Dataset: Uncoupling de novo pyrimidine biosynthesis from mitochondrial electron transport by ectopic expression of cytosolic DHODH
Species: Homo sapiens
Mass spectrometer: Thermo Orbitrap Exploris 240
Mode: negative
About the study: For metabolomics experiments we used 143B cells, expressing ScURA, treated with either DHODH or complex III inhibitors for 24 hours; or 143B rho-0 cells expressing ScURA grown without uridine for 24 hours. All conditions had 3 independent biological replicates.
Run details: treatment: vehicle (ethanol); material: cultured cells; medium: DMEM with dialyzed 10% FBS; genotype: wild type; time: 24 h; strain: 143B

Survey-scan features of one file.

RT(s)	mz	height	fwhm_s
751	192.023	1.7e5	6
752	272.887	2.6e5	16
752	564.831	1.9e5	7
752	281.161	1.2e5	8
753	100.986	2.4e5	43
753	735.819	1.2e5	5
754	78.959	5.6e5	40
755	116.035	1.5e5	5
757	88.004	2.8e5	74
757	61.004	1.9e5	20
757	157.123	1.7e5	21
757	185.118	1.6e5	30
759	60.992	1.3e6	8
759	60.986	6.4e5	4
759	60.999	6.1e5	12
760	60.981	2.6e5	22
760	165.041	1.7e5	22
760	157.087	1.6e5	32
765	60.991	6.4e5	8
765	410.849	2.4e5	20
765	416.866	1.8e5	22
766	128.997	1.6e5	6
766	60.999	6.2e5	4
766	394.871	2.2e5	12
767	61.000	6.2e5	6
769	548.866	1.6e6	136
770	239.140	2.5e5	25
771	116.929	1.7e6	4
771	87.045	1.5e5	16
772	702.848	3.2e5	35
772	100.986	1.8e5	7
775	199.170	4.1e5	68
775	237.134	2.2e5	10
776	90.971	2.8e5	54
776	248.887	1.3e5	7
777	352.924	2.6e5	71
778	60.999	4.4e5	13
778	372.889	3.6e5	7
779	226.861	4.1e5	8
780	285.271	2.0e5	8
780	185.155	1.9e5	9
781	196.895	1.4e6	5
781	85.030	1.8e5	22
781	157.087	1.4e5	8
782	592.830	2.2e5	7
783	470.879	3.1e5	25
783	175.960	2.7e5	93
784	91.022	7.4e5	83
784	61.000	6.6e5	12
784	89.043	1.5e5	27
785	272.924	8.1e5	71
785	88.004	3.0e5	27
785	234.936	2.3e5	23
786	157.123	2.3e5	7
786	143.071	2.0e5	23
786	648.821	1.4e5	9
787	248.887	1.5e5	5
788	647.839	2.1e5	7
788	586.813	1.4e5	4
788	646.844	1.4e5	10
789	212.912	1.6e5	8
790	297.243	2.4e5	31
790	157.087	1.6e5	23
791	227.202	4.4e5	11
791	388.867	2.8e5	51
792	116.929	1.1e6	4
792	194.906	4.7e5	7
792	272.887	3.2e5	20
792	564.830	1.8e5	5
794	176.961	3.6e5	23
795	87.045	2.0e5	11
795	85.029	2.0e5	7
795	636.848	1.6e5	4
796	226.864	4.7e5	35
796	128.997	9.9e4	5
797	350.911	1.8e5	8
797	185.118	1.8e5	35
797	269.249	1.4e5	8
797	407.837	1.1e5	6
798	156.946	2.0e6	82
798	184.961	2.1e5	7
798	255.237	1.8e5	14
799	91.022	5.3e5	5
799	213.150	1.6e5	11
799	396.860	1.3e5	11
800	196.939	1.7e6	81
800	82.030	2.2e5	25
801	226.861	4.3e5	6
801	216.925	2.4e5	12
802	78.959	6.9e5	9
803	100.986	2.4e5	24
803	241.217	2.1e5	70
803	170.997	1.7e5	7
803	111.009	1.5e5	6
804	392.876	2.6e5	94
804	257.240	2.3e5	22
804	61.005	2.1e5	11
805	116.929	7.4e5	5
805	564.831	2.2e5	13
805	100.040	1.4e5	21
